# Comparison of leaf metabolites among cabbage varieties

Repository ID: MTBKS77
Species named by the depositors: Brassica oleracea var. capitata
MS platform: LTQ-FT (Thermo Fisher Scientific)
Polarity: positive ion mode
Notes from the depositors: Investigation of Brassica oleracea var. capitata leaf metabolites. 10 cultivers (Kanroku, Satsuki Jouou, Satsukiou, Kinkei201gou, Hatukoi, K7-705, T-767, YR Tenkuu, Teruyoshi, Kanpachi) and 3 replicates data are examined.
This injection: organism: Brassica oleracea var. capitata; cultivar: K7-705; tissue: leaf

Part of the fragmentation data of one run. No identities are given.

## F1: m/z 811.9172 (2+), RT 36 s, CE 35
736.7941|100%
737.5075|51%
680.2011|39%
788.5926|25%
680.9810|24%
1165.5469|20%
666.3257|12%
793.6976|11%
722.8664|10%
1164.4813|9%
1066.4550|8%
1166.5599|7%
802.2695|7%
1222.5540|6%
728.1469|5%
723.5749|5%
667.0898|5%
1065.4871|4%
1223.4745|4%
1221.6506|4%
995.4413|4%
794.5325|4%
308.2219|3%
1067.4080|3%
994.4138|2%

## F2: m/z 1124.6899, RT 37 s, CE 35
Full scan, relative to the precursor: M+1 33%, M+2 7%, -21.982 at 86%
1066.6758|100%
1065.8141|66%
1106.6216|31%
1105.6624|10%
995.6239|8%
1038.6750|5%
1096.7496|4%
994.6340|4%
863.6278|2%
1037.8862|2%
864.4912|2%
1067.6387|2%

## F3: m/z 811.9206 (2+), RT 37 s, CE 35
736.7949|100%
680.5970|50%
737.5098|48%
788.5590|27%
679.9940|22%
1165.5598|21%
666.2252|14%
793.7244|13%
722.8222|12%
802.1552|10%
1222.5720|9%
1164.5472|8%
1066.5046|8%
681.3835|8%
723.4758|7%
1166.5282|6%
667.0181|6%
728.1843|6%
1223.5643|5%
1065.4802|4%
794.6481|4%
995.4160|4%
994.4252|4%
1067.5082|4%
789.4495|3%
1221.5594|3%
1359.5858|3%
308.2664|3%
996.4844|2%
682.3764|2%

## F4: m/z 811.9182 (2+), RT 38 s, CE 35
737.4278|100%
736.6984|51%
680.9362|43%
680.1427|33%
788.7253|26%
1166.6034|17%
793.9438|13%
1165.5469|12%
723.5819|11%
728.6021|9%
1164.4968|8%
666.9326|8%
1066.5737|7%
1067.5884|7%
789.3851|7%
794.7557|6%
666.2242|6%
722.7908|6%
1223.4951|6%
1065.4839|4%
1222.5807|4%
802.2371|4%
1167.6240|4%
308.2650|3%
802.9769|3%
727.7155|3%
995.4106|2%
996.3690|2%
994.3885|2%

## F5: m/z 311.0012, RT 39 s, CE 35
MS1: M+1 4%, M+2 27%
283.0798|100%
247.0690|63%
268.9707|40%
245.0815|29%
267.9674|15%
282.0490|13%
205.0116|12%
246.0938|11%
248.1552|8%
203.0546|7%
204.1328|7%
209.0293|6%
210.0414|5%
211.0660|4%
244.1720|4%
178.0132|4%
177.0219|3%
201.9578|3%
240.9170|2%
176.1030|2%

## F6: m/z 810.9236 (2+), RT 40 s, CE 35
736.5434|100%
679.8820|31%
680.4848|19%
787.9788|17%
1164.5347|16%
722.5721|13%
666.0292|12%
1165.6093|10%
1221.5476|8%
793.5177|8%
1065.4570|6%
737.4269|6%
727.5753|5%
994.3970|4%
1222.5912|4%
1066.5734|3%
792.9062|3%
801.5833|2%
308.2613|2%
995.3994|2%

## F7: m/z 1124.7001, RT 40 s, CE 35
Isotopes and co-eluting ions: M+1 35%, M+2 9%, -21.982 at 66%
1066.6133|100%
1065.6558|88%
1106.6180|25%
1105.6595|19%
995.5725|7%
994.5227|7%
1038.7000|4%
1096.6643|4%
1095.6249|3%
1037.6541|3%
863.5199|2%
1067.5966|2%

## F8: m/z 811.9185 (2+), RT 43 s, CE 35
737.1271|100%
680.9621|37%
737.9434|25%
680.1271|21%
788.9205|16%
723.5783|13%
1166.6819|9%
666.7512|9%
1223.5225|8%
1165.6467|8%
794.0469|7%
802.7255|6%
722.6718|5%
1067.3459|5%
728.3848|5%
1066.4652|4%
1164.6980|4%
1222.4774|4%
789.9660|4%
682.0588|3%
794.9197|3%
667.4594|3%
729.0176|3%
1065.4613|3%
308.1274|2%
995.4458|2%
1360.8348|2%

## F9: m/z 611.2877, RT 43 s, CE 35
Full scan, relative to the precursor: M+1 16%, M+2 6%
449.2733|100%
398.2630|92%
397.2597|42%
448.2667|42%
578.2270|30%
450.3158|19%
399.2526|16%
437.2084|14%
195.0749|12%
369.2419|10%
366.2321|10%
579.2477|9%
436.1898|7%
236.1508|6%
196.1238|6%
365.2773|6%
368.2609|5%
237.1528|5%
593.2252|5%
367.2576|3%
174.0858|3%
592.2896|3%
435.2206|3%
337.2917|2%
381.2876|2%
438.2184|2%
224.1703|2%

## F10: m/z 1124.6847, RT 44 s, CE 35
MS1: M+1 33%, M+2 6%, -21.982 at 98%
1066.5977|100%
1065.6346|67%
1106.6191|24%
1105.6472|15%
995.5566|7%
994.5022|5%
1038.6044|4%
1096.6237|4%
1095.6592|3%
1037.6682|2%
1067.6477|2%

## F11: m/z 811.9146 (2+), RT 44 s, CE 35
736.9653|100%
680.2714|30%
681.0235|19%
1165.5531|14%
666.3785|12%
788.3068|12%
722.7793|10%
789.0430|10%
738.0380|9%
793.7093|8%
1166.5743|7%
1164.5330|7%
1066.4534|6%
1222.5198|6%
723.5195|5%
802.1733|5%
794.4058|4%
728.2165|4%
995.4646|3%
1065.4668|3%
1221.5347|3%
1223.5566|2%
1067.3872|2%
456.1410|2%
729.0422|2%
994.4160|2%

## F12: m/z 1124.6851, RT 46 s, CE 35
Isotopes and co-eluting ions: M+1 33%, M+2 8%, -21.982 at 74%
1066.6425|100%
1065.7458|33%
1106.6833|25%
995.6414|8%
1105.7954|6%
1038.7744|4%
1096.6536|3%
994.6567|3%
1067.6788|2%
864.4259|2%

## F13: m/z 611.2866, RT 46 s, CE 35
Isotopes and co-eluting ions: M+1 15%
450.1873|100%
399.2484|83%
449.2302|72%
398.2455|70%
579.2897|39%
397.2623|38%
448.2770|25%
195.0309|13%
367.2657|12%
438.1899|11%
366.2487|10%
196.2051|9%
437.2130|9%
578.5565|8%
370.1781|8%
369.2437|8%
236.1482|7%
436.2271|7%
365.2816|6%
237.2477|6%
368.2583|5%
594.3362|5%
593.2736|5%
197.2248|4%
174.0964|2%
562.2269|2%
435.3961|2%
224.0583|2%
415.2753|2%
225.2275|2%

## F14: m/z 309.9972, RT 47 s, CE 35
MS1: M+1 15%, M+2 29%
281.9698|100%
246.0359|55%
267.9729|54%
244.0606|30%
203.9630|19%
202.0816|8%
247.1391|8%
208.0743|5%
224.9849|4%
209.1441|4%
180.1391|4%
177.0928|4%
245.1474|3%
175.0416|3%
210.2234|3%
240.1116|2%

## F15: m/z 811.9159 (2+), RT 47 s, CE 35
737.0155|100%
680.2568|32%
788.5654|19%
681.0612|15%
1165.5427|14%
666.1791|8%
722.7186|8%
793.7242|7%
738.0170|7%
1166.4761|7%
802.2129|6%
1066.4885|6%
1164.4044|5%
723.4931|5%
1222.5758|5%
667.0908|4%
794.5165|4%
789.4456|4%
728.2018|4%
1065.5031|3%
1223.5582|3%
995.4102|3%

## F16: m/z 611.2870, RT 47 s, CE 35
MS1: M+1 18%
449.2822|100%
398.2914|95%
448.3447|49%
397.2860|42%
578.2733|28%
450.2363|15%
399.3052|15%
437.2163|13%
195.1182|13%
366.2394|11%
369.2417|10%
436.2070|8%
196.2265|7%
579.2842|6%
368.2242|6%
365.2509|6%
236.2252|5%
593.1804|5%
237.2631|4%
367.2458|3%
592.1731|3%
174.1537|3%
435.2604|3%
561.2604|2%
414.2240|2%

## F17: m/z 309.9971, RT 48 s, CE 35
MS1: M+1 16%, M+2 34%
281.9398|100%
267.9146|56%
246.0477|55%
244.0301|28%
203.9676|19%
245.1311|8%
202.0741|8%
247.1473|7%
209.1292|6%
208.1600|5%
177.1446|5%
240.0397|4%
210.0783|3%
174.9117|3%
224.9330|3%
180.1279|2%
218.1347|2%

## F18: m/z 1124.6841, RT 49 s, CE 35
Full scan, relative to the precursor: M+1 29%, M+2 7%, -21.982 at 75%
1066.6049|100%
1065.6121|62%
1106.6233|23%
1105.6396|14%
995.5831|7%
994.5206|6%
1038.6082|4%
1096.7395|3%
1037.6278|3%
1067.4697|2%

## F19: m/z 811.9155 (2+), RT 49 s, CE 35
737.1517|100%
680.4007|51%
788.5558|21%
736.4896|20%
1165.5157|15%
666.2383|9%
722.8421|8%
793.6546|8%
1164.4739|7%
802.2040|7%
1222.5542|7%
1166.5289|7%
681.3846|7%
794.2981|6%
728.2369|6%
666.9689|5%
1066.4618|5%
723.4597|5%
1065.5034|4%
995.4792|3%
1223.5155|3%
1067.5842|3%
1221.5555|3%
308.1780|2%

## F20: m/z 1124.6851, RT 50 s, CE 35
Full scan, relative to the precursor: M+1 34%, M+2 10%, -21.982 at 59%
1065.6055|100%
1066.6113|91%
1106.5979|24%
1105.6089|21%
994.5510|7%
995.6741|6%
1038.6394|4%
1095.5715|4%
1096.5264|3%
1037.6422|3%
863.4989|3%
898.5844|2%

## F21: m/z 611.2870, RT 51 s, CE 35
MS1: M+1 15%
449.2291|100%
398.2197|91%
448.2313|44%
397.2000|39%
578.2430|30%
450.2011|21%
399.3212|18%
195.0688|15%
437.1798|13%
366.2267|11%
579.2733|9%
369.2283|8%
436.3221|8%
196.1231|6%
236.1834|6%
368.2372|5%
237.1994|4%
593.2744|4%
365.2343|4%
367.2196|4%
592.5187|3%
438.2574|3%
435.4617|3%

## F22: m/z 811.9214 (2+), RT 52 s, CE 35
736.7980|100%
680.5433|46%
737.5180|44%
788.5778|26%
1165.5558|18%
723.0378|17%
679.8950|15%
666.5325|12%
793.6722|10%
802.1921|9%
1066.5493|9%
1164.4952|9%
1222.6162|8%
1166.6121|7%
681.4805|6%
995.3989|4%
728.6058|4%
794.5119|4%
1065.4868|4%
1221.7817|4%
727.7955|4%
1223.5604|3%
994.4001|3%
665.8713|3%
308.2133|2%
789.6761|2%
1067.4868|2%
724.0443|2%
456.1483|2%

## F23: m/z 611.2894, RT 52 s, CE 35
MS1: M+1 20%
449.2441|100%
398.3044|89%
397.2609|42%
448.2219|40%
578.2372|27%
450.1896|18%
399.2599|15%
195.1246|13%
437.2169|12%
366.2217|11%
369.2509|10%
579.3681|7%
365.2312|6%
593.1907|6%
236.1999|6%
436.2341|6%
196.1460|6%
368.2958|5%
237.1686|3%
367.2546|3%
435.2831|3%
592.2020|3%
438.2863|2%

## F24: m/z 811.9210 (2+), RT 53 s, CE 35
737.4796|100%
736.7451|52%
680.8784|51%
680.1291|29%
788.9733|18%
1166.5245|14%
723.4899|14%
1165.6146|14%
666.9910|13%
666.1026|10%
793.8102|9%
1223.7473|8%
794.5281|8%
1164.5420|7%
722.7459|6%
1067.6049|6%
788.3276|5%
681.9271|5%
1222.6201|5%
729.0009|5%
728.2832|4%
1066.4377|4%
995.3110|4%
738.4528|3%
996.5347|3%
1137.6736|3%
802.8209|3%
1065.6226|3%
1167.5022|3%
1221.6483|3%
790.0872|3%
802.0613|3%
1360.7186|2%

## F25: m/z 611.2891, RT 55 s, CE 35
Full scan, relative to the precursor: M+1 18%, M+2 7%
449.2386|100%
398.3057|84%
397.2966|41%
448.2407|40%
450.2619|36%
399.2963|27%
578.2424|23%
437.2159|14%
579.2715|13%
195.1151|12%
366.2241|11%
369.2114|10%
436.1968|7%
365.2604|7%
196.1307|7%
593.2107|6%
368.2495|5%
236.2044|5%
438.2794|4%
367.2480|4%
237.2304|4%
370.2255|3%
592.2950|3%
435.2532|2%
192.0536|2%
174.2059|2%
594.2289|2%
349.2066|2%

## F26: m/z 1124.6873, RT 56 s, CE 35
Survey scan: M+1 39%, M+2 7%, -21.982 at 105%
1066.6089|100%
1065.5936|67%
1106.5669|25%
1105.6278|14%
995.6443|7%
994.5260|5%
1038.6752|4%
1096.6787|3%
1037.8110|3%
1095.6571|3%
1062.7395|2%
1067.4470|2%

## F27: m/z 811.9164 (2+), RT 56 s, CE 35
736.9742|100%
680.5547|37%
788.5801|18%
666.5479|13%
1165.5630|12%
737.9486|11%
793.8959|9%
679.8709|8%
722.7521|8%
1166.5389|8%
802.1874|8%
1164.4929|7%
723.4534|6%
728.0917|6%
1222.5443|5%
681.5373|5%
1066.5416|4%
1223.4999|3%
995.4377|3%
789.3967|3%
1065.4512|3%
1067.5151|3%
1167.5035|2%

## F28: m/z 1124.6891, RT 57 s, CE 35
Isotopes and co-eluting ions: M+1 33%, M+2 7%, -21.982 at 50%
1066.5905|100%
1065.6488|56%
1106.6296|24%
1105.7174|16%
995.6553|7%
994.5613|5%
1096.6584|4%
1038.5515|3%

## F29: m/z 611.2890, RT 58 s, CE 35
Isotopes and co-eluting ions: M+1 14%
449.2177|100%
398.2255|88%
448.2173|43%
397.2363|39%
578.2947|28%
450.1918|17%
399.2371|15%
195.1378|14%
437.1627|12%
366.2628|11%
369.1767|10%
436.1888|8%
579.3078|8%
368.2303|6%
196.1318|6%
236.2188|5%
365.2903|5%
593.2802|5%
367.2357|4%
237.2895|3%
592.2791|3%
438.1499|2%
435.1955|2%
224.2265|2%

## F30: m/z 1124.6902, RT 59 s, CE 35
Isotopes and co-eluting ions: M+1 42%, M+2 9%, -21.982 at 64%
1066.5677|100%
1065.5652|55%
1106.5640|26%
1105.5671|12%
995.6392|7%
1038.6163|4%
1096.7424|4%
994.5485|4%
1067.5376|2%
1037.5956|2%
